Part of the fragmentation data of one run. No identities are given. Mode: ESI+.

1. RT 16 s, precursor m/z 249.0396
104.106, 100
105.109, 22
249.037, 14
247.199, 7
161.028, 5

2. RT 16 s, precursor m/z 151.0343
128.017, 100
146.029, 77
137.027, 42
151.035, 26
128.982, 16
110.008, 11
130.017, 11
119.020, 9
123.015, 9
90.011, 8
146.991, 7
148.033, 7
107.020, 7
99.018, 7

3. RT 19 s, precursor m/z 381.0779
381.077, 100
116.070, 7
176.068, 7
118.087, 4
221.128, 3
117.071, 2
148.038, 2
178.047, 2
247.037, 2
153.887, 2
218.136, 2
311.073, 2
203.054, 2
136.072, 2

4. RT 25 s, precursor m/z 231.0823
231.083, 100
175.041, 15
209.047, 11
185.035, 6
158.027, 6
183.963, 6
151.040, 6
229.154, 5
174.017, 5
195.028, 5
172.024, 5
111.040, 4
127.033, 4
159.002, 4

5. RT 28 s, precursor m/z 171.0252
171.025, 100
142.047, 32
150.015, 14
148.018, 12
123.871, 10
160.019, 10
108.957, 8
114.054, 7
83.010, 5
122.018, 5

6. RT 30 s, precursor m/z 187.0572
187.056, 100
133.995, 13
144.059, 12
147.030, 11
176.028, 10
142.082, 10
169.007, 9
170.049, 9
113.059, 8
124.077, 8
131.115, 8
97.966, 7
102.051, 7
119.977, 6

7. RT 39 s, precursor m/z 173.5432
171.040, 100
162.034, 18
97.028, 8
81.072, 7
161.044, 6
124.992, 5
150.008, 5
150.079, 5
151.016, 5
87.043, 4

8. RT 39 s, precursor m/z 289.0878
289.090, 100
200.087, 36
274.089, 25
127.036, 17
203.050, 16
287.110, 12
244.009, 11
119.016, 11
158.119, 11
146.082, 11
202.080, 11
229.085, 11
201.117, 9
280.058, 9

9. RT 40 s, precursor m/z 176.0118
160.076, 100
111.984, 10
132.082, 8
157.960, 7
145.033, 6
83.046, 6
106.991, 6
158.995, 6
157.990, 6
158.003, 5
139.006, 5
130.016, 4

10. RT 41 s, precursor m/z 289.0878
287.109, 100
289.091, 52
200.084, 29
274.087, 27
146.081, 24
244.073, 16
188.089, 13
127.036, 11
184.083, 9
244.107, 9
185.041, 9
177.006, 7
218.943, 7
241.063, 7

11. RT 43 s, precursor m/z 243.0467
243.045, 100
189.054, 15
178.012, 9
177.053, 8
176.021, 6
223.060, 6
168.930, 6
213.068, 6
189.089, 5
234.112, 5
98.977, 5
213.991, 5
228.081, 5
234.987, 5

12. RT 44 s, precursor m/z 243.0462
243.046, 100
189.057, 19
131.045, 18
203.062, 16
204.044, 11
145.064, 11
192.999, 11
134.060, 10
115.085, 10
220.016, 9
152.060, 9
218.971, 9
199.037, 9
174.966, 8

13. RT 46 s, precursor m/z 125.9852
84.958, 100
102.969, 24
99.107, 9
124.184, 5

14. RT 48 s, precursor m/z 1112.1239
191.116, 100
160.074, 39
192.120, 10
161.078, 5
148.077, 4

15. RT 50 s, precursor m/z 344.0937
344.096, 100
138.050, 42
311.033, 7
182.043, 4
188.035, 4
298.758, 4
138.017, 4
255.034, 4
195.016, 3
249.062, 3
342.107, 3
263.046, 3
301.091, 3
143.027, 3

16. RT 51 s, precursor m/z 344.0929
138.053, 100
182.039, 89
167.096, 19
139.052, 18
148.063, 16
342.007, 16
178.947, 15
123.038, 14
215.044, 13
212.076, 13
203.052, 12
223.061, 12
293.073, 12
112.038, 11

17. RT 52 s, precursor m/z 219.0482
145.012, 100
219.050, 59
103.036, 27
199.998, 17
130.065, 11
75.005, 10
115.036, 10
105.030, 10
144.098, 9
216.998, 9
147.043, 9
161.017, 8
187.046, 7
203.026, 7

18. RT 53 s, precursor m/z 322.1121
145.074, 100
163.083, 39
160.060, 31
123.057, 29
116.068, 22
320.092, 22
235.047, 16
107.087, 16
180.070, 15
281.089, 15
188.058, 14
245.162, 13
171.043, 12
283.084, 11

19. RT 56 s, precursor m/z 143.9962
143.995, 100
125.964, 58
125.986, 51
122.015, 49
84.958, 47
120.978, 47
115.962, 40
131.976, 40

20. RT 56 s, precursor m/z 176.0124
156.967, 100
158.964, 87
176.010, 51
111.019, 49
130.084, 46
117.011, 41
157.961, 39
145.031, 38
158.001, 36
159.014, 33
125.000, 31
106.988, 30
134.941, 30
167.024, 30

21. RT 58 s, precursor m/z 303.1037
303.106, 100
301.121, 25
259.095, 24
203.068, 10
156.061, 7
212.072, 7
213.042, 6
133.095, 6
113.138, 6
288.066, 5
243.097, 5
152.990, 5
181.090, 5
184.055, 5

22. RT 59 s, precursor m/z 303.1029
303.103, 100
301.124, 62
259.095, 11
184.066, 7
234.977, 4
263.904, 4
239.021, 4
285.262, 4
114.062, 4
166.064, 4
268.932, 4
85.009, 3
242.091, 3
276.094, 3

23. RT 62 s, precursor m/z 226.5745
184.970, 100
215.068, 86
175.036, 64
225.070, 53
183.112, 49
224.995, 44
197.053, 43
183.086, 41
85.027, 40
207.986, 40
147.046, 37
187.971, 37
204.048, 37
201.052, 36

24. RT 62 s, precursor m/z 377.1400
377.139, 100
127.039, 20
145.049, 5
293.009, 3
375.160, 3
104.993, 2
231.048, 2
251.110, 2
255.083, 2
375.341, 2
168.043, 2
92.059, 2
93.089, 2
131.074, 2

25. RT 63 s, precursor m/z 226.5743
121.027, 100
159.038, 40
127.038, 34
211.008, 31
174.973, 29
187.039, 29
98.977, 27
115.032, 27
120.958, 27
125.021, 27
155.080, 26
191.034, 26
196.030, 26
205.038, 25

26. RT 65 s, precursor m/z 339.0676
339.066, 100
337.101, 41
295.070, 28
249.058, 23
127.038, 19
85.026, 19
307.108, 14
120.082, 13
191.039, 11
289.089, 11
239.022, 9
97.023, 9
151.035, 9
145.047, 8

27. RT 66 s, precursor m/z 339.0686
337.105, 100
339.065, 46
191.057, 21
145.048, 18
337.144, 17
192.042, 14
337.039, 14
166.016, 13
183.057, 13
245.131, 12
189.039, 12
85.027, 11
225.085, 11
136.054, 10

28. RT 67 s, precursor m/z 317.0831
317.082, 100
195.062, 28
233.022, 27
315.067, 19
315.104, 13
149.059, 12
234.039, 7
122.028, 7
127.037, 6
273.088, 6
284.003, 6
253.051, 5
315.029, 5
105.033, 5

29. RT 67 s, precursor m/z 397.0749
397.074, 100
127.037, 13
311.072, 6
128.041, 5
353.093, 5
291.160, 4
186.047, 3
149.019, 3
336.671, 3
154.048, 3
151.044, 3
117.057, 3
163.036, 3
337.113, 2

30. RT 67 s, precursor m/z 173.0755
127.070, 100
150.072, 25
150.007, 7
173.076, 6

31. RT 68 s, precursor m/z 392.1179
127.038, 100
375.089, 17
347.133, 11
306.153, 11
143.033, 10
169.048, 10
105.030, 7
231.051, 6
339.065, 5
163.038, 5
275.045, 4
229.022, 4
189.035, 4

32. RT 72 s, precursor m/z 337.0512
337.052, 100
321.140, 22
295.067, 18
105.033, 16
207.108, 16
319.048, 15
275.130, 13
335.071, 12
176.068, 11
335.129, 11
155.106, 9
232.109, 9
327.096, 9
247.145, 9

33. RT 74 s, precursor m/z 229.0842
229.085, 100
187.040, 11
175.040, 10
201.049, 7
214.062, 7
185.059, 6
213.053, 6
186.951, 5
220.065, 4
155.045, 3
170.055, 3
86.093, 3
199.078, 3
153.073, 3

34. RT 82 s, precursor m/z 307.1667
307.169, 100
243.168, 54
215.137, 44
84.077, 16
244.174, 13
285.779, 13
125.097, 12
140.071, 11
85.028, 10
145.077, 10
273.074, 9
202.138, 9
262.111, 9
175.080, 9

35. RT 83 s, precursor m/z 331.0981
105.032, 100
331.098, 35
297.058, 24
311.111, 13
149.060, 8
123.043, 7
279.053, 7
298.062, 6
266.999, 6
106.034, 6
191.071, 5
147.029, 4
151.107, 4

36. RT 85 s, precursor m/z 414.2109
414.211, 100
136.060, 66
412.143, 34
174.073, 26
121.063, 20
412.095, 15
177.052, 15
396.199, 13
130.085, 12
152.105, 11
167.066, 10
175.058, 9
105.035, 7
127.039, 6

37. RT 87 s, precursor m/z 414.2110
414.209, 100
174.076, 64
136.061, 45
412.153, 27
130.085, 23
177.051, 18
112.077, 15
412.081, 13
412.192, 12
131.084, 10
308.214, 10
130.050, 9
396.191, 9
111.076, 8

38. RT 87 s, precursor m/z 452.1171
154.044, 100
280.079, 85
449.201, 66
177.055, 64
452.111, 62
450.195, 61
140.073, 47
160.076, 44
112.075, 39
136.037, 37
206.043, 35
417.070, 35
260.118, 32
184.061, 30

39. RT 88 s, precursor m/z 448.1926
448.193, 100
259.118, 52
177.053, 37
302.121, 23
406.172, 23
301.139, 15
260.119, 12
202.092, 11
242.093, 8
127.039, 7
154.052, 7
284.108, 7
446.163, 6
178.054, 6

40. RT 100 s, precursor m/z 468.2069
364.159, 100
328.143, 40
202.107, 35
177.051, 31
234.079, 29
306.129, 29
346.152, 18
443.058, 17
220.115, 14
184.094, 14
269.172, 13
287.033, 13
287.055, 13
289.123, 13

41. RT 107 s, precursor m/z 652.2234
652.221, 100
502.168, 21
400.137, 14
382.128, 12
484.163, 11
264.086, 9
366.110, 9
247.061, 7
121.028, 7
520.182, 6
466.147, 5
650.277, 5
221.080, 5
348.104, 4

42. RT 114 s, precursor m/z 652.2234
652.225, 100
649.183, 34
502.164, 18
400.141, 17
247.059, 12
520.181, 11
264.087, 11
337.092, 10
382.130, 10
650.173, 9
366.117, 8
484.160, 8
238.111, 7
203.071, 6

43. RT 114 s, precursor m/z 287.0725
287.073, 100
98.974, 9
196.034, 9
207.073, 9
267.169, 8
148.075, 7
177.141, 7
254.085, 7
265.066, 7
172.946, 6
233.045, 6
120.090, 6
241.299, 6
256.068, 6

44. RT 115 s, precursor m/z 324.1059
177.053, 100
145.027, 22
178.056, 18
324.108, 7
322.190, 6
149.061, 5

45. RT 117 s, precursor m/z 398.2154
161.058, 100
174.076, 54
398.215, 42
218.084, 34
177.055, 19
217.127, 10
207.060, 9
235.134, 9
130.089, 8
219.077, 8
145.047, 8
135.114, 8
206.041, 7
212.102, 6

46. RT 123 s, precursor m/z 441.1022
193.048, 100
194.052, 13
441.103, 12
145.048, 5
178.021, 5

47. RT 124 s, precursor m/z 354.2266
130.084, 100
354.230, 57
249.055, 17
115.020, 11
145.049, 11
105.070, 10
201.056, 9
311.046, 9
230.033, 8
328.116, 8
335.111, 8
242.038, 8
304.049, 8
182.082, 8

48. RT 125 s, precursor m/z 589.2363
589.238, 100
207.064, 32
176.069, 10
221.125, 8
587.226, 4
586.162, 4
586.221, 3
222.131, 3
262.118, 3
145.028, 3
239.149, 3
151.039, 3
163.059, 3
279.067, 3

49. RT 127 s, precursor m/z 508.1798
242.116, 100
508.183, 96
260.127, 53
188.068, 28
207.064, 18
210.091, 15
212.070, 9
243.122, 9
261.134, 8
177.053, 7
326.137, 7
127.039, 6
505.199, 6
506.205, 5

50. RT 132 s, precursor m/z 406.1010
406.102, 100
395.064, 23
377.058, 19
359.043, 17
333.070, 16
325.074, 11
303.089, 9
237.029, 9
225.150, 7
251.016, 7
304.032, 6
139.110, 6
327.015, 6
323.075, 6

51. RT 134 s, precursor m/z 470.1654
207.135, 100
222.111, 80
470.164, 56
177.053, 44
207.064, 36
385.145, 29
468.155, 23
159.025, 23
189.125, 21
149.098, 18
165.128, 17
325.125, 15
329.157, 13
467.148, 13

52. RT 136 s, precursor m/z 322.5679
320.065, 100
147.041, 41
313.071, 29
311.060, 22
254.045, 19
302.060, 17
245.043, 17
245.000, 14
297.077, 14
189.007, 14
116.957, 12
145.047, 12
97.028, 11
177.001, 11

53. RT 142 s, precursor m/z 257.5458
229.047, 100
254.045, 64
243.013, 27
246.039, 25
217.048, 24
227.064, 23
201.009, 19
244.081, 18
219.024, 17
238.058, 17
252.950, 16
205.049, 16
237.033, 15
221.055, 15

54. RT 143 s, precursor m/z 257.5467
229.046, 100
234.952, 91
222.094, 68
177.012, 60
189.048, 53
217.049, 51
252.950, 51
183.087, 44
203.046, 43
243.103, 43
124.144, 42
204.087, 42
202.985, 40
227.074, 40

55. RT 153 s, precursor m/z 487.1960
469.184, 100
485.105, 41
470.189, 35
425.197, 28
484.216, 20
177.055, 9
423.184, 9
485.229, 9
289.139, 7
471.189, 6
426.195, 6
237.113, 6
427.208, 4

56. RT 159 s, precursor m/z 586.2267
586.228, 100
380.169, 75
218.116, 27
207.064, 19
381.172, 17
175.037, 10
174.089, 6
200.105, 5
219.119, 4
147.043, 3

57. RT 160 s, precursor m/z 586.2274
586.228, 100
380.170, 99
207.063, 35
218.114, 30
175.038, 19
381.175, 16
271.056, 14
177.053, 13
174.090, 12
273.064, 10
199.039, 10
228.100, 10
272.055, 9
299.120, 8

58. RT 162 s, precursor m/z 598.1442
303.080, 100
287.054, 53
271.059, 50
595.165, 45
435.126, 42
265.108, 41
363.035, 38
207.064, 31
109.028, 29
219.016, 29
337.095, 28
149.096, 26
397.096, 25
401.165, 25

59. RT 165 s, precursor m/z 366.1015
343.086, 100
325.076, 56
334.081, 53
303.087, 40
153.016, 21
177.053, 20
237.028, 12
219.015, 11
344.085, 9
261.050, 7
304.090, 7
207.062, 6
185.012, 6
301.066, 6

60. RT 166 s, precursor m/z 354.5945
343.086, 100
325.079, 67
334.082, 66
303.087, 61
153.015, 20
85.028, 19
261.070, 18
178.054, 14
159.000, 14
345.668, 14
204.031, 13
250.040, 13
210.020, 13
324.132, 13

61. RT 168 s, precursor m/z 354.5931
334.079, 100
343.086, 81
325.075, 59
303.086, 51
237.031, 25
177.056, 20
153.020, 18
343.025, 14
179.034, 13
261.045, 13
161.012, 11
178.194, 11
333.094, 9
168.068, 9

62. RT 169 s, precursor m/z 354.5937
343.085, 100
303.088, 50
177.053, 44
325.077, 44
203.023, 23
334.082, 23
133.099, 23
344.091, 22
135.003, 22
219.014, 19
237.032, 19
221.031, 19
326.095, 18
308.144, 18

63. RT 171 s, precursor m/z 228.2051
183.145, 100
175.038, 90
228.202, 89
187.021, 48
157.146, 44
159.043, 44
214.083, 38
214.062, 34
199.042, 31
131.046, 29
152.060, 29
216.089, 29
147.041, 28
185.055, 28

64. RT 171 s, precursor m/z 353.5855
301.071, 100
287.042, 25
337.113, 24
333.072, 23
223.063, 19
241.055, 17
333.045, 17
159.119, 16
298.100, 16
301.219, 16
97.030, 14
314.157, 14
334.134, 14
285.012, 14

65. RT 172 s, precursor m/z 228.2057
183.145, 100
228.206, 45
213.052, 25
175.032, 19
214.058, 15
184.154, 12
187.079, 12
201.091, 11
201.051, 10
197.058, 10
221.071, 10
130.915, 9
144.092, 9
156.024, 9

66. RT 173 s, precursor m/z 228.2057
183.145, 100
175.040, 35
228.205, 27
187.077, 25
187.037, 19
214.060, 19
156.129, 18
176.041, 17
159.971, 15
166.063, 14
215.062, 14
165.990, 13
199.038, 13
147.040, 13

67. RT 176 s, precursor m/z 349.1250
349.123, 100
245.111, 40
347.068, 16
237.034, 5
246.117, 4
332.035, 4
347.123, 4
246.032, 4
303.125, 4
325.068, 4
148.038, 3
273.084, 3
258.044, 3
257.143, 3

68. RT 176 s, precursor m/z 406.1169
297.100, 100
279.089, 26
383.099, 23
298.101, 20
315.109, 13
261.076, 7
269.102, 7
251.096, 7
320.118, 5
253.108, 5

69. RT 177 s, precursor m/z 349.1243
349.125, 100
245.116, 20
347.073, 10
164.071, 9
126.999, 8
312.096, 7
175.039, 7
201.049, 7
340.002, 6
138.860, 6
158.153, 6
120.042, 6
330.288, 5
215.019, 5

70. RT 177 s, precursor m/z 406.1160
297.100, 100
383.103, 44
279.091, 38
298.101, 12
315.112, 11
271.121, 7
383.069, 7
243.064, 6
235.106, 6
374.108, 5
269.105, 5
355.238, 5
203.172, 5
370.099, 5

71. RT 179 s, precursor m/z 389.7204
389.720, 100
185.100, 16
130.062, 11
354.204, 9
207.066, 9
376.228, 8
375.726, 8
381.206, 8
340.204, 7
86.093, 7
195.102, 7
367.072, 7
327.712, 6
153.016, 6

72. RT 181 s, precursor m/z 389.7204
389.720, 100
375.730, 28
86.093, 19
259.086, 15
192.129, 12
263.094, 12
370.140, 11
195.112, 11
266.107, 11
112.076, 11
207.068, 11
367.132, 11
127.078, 10
167.084, 10

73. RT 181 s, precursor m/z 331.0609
317.069, 100
177.055, 47
189.049, 44
149.056, 43
207.108, 38
301.101, 30
322.123, 29
272.107, 28
209.029, 27
271.071, 27
137.057, 26
158.998, 25
161.016, 25
259.042, 25

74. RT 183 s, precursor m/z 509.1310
494.177, 100
509.136, 39
495.182, 29
307.129, 25
191.081, 22
207.065, 19
451.170, 15
177.053, 10
433.159, 8
350.141, 7
395.060, 6
359.046, 6
159.092, 5
289.118, 5

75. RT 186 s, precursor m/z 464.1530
302.100, 100
464.156, 68
287.078, 39
303.104, 19
241.070, 11
269.067, 11
288.082, 10
462.266, 9
301.073, 6
304.107, 6
242.081, 4

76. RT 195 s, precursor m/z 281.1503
281.148, 100
257.137, 13
247.126, 12
262.095, 11
274.172, 10
222.062, 10
260.132, 10
201.136, 9
174.989, 9
176.116, 9
182.112, 9
152.025, 8
192.119, 8
106.036, 7

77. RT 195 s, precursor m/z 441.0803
441.082, 100
133.101, 22
117.072, 18
397.189, 18
438.113, 18
147.040, 18
247.059, 17
280.133, 17
439.150, 17
439.213, 17
146.054, 17
81.033, 16
131.055, 16
338.080, 16

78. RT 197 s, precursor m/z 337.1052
161.014, 100
116.982, 74
295.035, 70
286.048, 63
292.077, 60
158.996, 57
96.093, 56
260.935, 56
288.123, 54
301.096, 47
177.866, 46
195.124, 46
322.111, 46
109.023, 44

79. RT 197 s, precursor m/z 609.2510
207.064, 100
175.038, 21
369.117, 14
208.066, 9
301.071, 9
351.105, 4

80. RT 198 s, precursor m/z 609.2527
207.063, 100
175.038, 21
369.116, 15
208.068, 13
301.069, 10
351.104, 5
147.044, 5

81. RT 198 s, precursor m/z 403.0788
317.063, 100
318.071, 54
403.078, 40
105.030, 28
272.141, 26
219.019, 24
263.137, 24
321.056, 24
391.037, 23
281.065, 22
361.063, 22
271.129, 20
303.049, 18
261.024, 17

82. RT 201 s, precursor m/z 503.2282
503.231, 100
459.233, 55
161.057, 53
311.139, 44
383.180, 42
177.053, 41
133.100, 38
201.163, 33
145.027, 32
379.150, 30
235.169, 29
409.206, 29
121.100, 27
309.145, 27

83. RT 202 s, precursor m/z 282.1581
282.156, 100
273.154, 80
271.140, 29
255.143, 25
177.005, 24
147.989, 17
191.116, 17
200.118, 17
229.052, 17
243.088, 14
133.102, 14
273.121, 14
192.123, 13
264.135, 13

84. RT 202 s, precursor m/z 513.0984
513.101, 100
337.052, 47
177.053, 34
510.156, 21
247.128, 18
163.075, 13
199.032, 13
135.082, 12
145.030, 11
219.136, 11
358.112, 9
135.119, 9
333.097, 8
339.053, 8

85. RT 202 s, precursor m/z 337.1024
337.103, 100
316.262, 20
194.179, 17
145.047, 15
173.155, 11
328.148, 11
319.151, 11
294.918, 10
277.092, 9
189.006, 8
286.913, 8
116.066, 8
212.105, 7
252.138, 7

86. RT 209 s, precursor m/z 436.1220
274.069, 100
436.125, 71
275.075, 21
105.032, 20
231.052, 6
273.147, 6
401.081, 4
203.060, 4

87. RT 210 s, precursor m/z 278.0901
235.071, 100
226.070, 38
244.072, 33
236.080, 31
173.095, 27
177.006, 27
133.063, 26
121.063, 23
183.071, 22
203.025, 21
221.041, 21
219.015, 20
188.056, 19
147.081, 19

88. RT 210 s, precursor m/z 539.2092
539.210, 100
453.170, 63
454.174, 12
435.162, 10
233.115, 6
207.059, 6
455.177, 5
537.207, 5
536.145, 4
537.270, 4
391.170, 4
229.084, 4
187.110, 4
393.146, 4

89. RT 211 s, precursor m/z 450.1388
288.086, 100
450.142, 30
289.087, 17
273.061, 10
314.143, 5

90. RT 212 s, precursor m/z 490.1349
242.080, 100
490.133, 46
480.146, 17
243.084, 12
177.053, 9
162.055, 7
325.103, 5
121.098, 4

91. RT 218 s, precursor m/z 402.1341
105.032, 100
269.084, 79
226.067, 64
298.082, 53
278.093, 49
350.111, 39
163.037, 38
320.100, 32
307.091, 25
235.077, 23
212.866, 20
177.009, 20
207.061, 20
179.018, 19

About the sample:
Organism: Citrus sinensis
Instrument: maXis 4G
Preparation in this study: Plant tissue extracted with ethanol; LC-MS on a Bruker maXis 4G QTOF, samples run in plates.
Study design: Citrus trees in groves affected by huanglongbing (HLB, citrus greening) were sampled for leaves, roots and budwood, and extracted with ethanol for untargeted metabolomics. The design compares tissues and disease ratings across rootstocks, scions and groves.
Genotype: rootstock: Cleopatra Mandarin
Strain: Temple
Material: Roots
Hlb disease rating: 3.5
Project: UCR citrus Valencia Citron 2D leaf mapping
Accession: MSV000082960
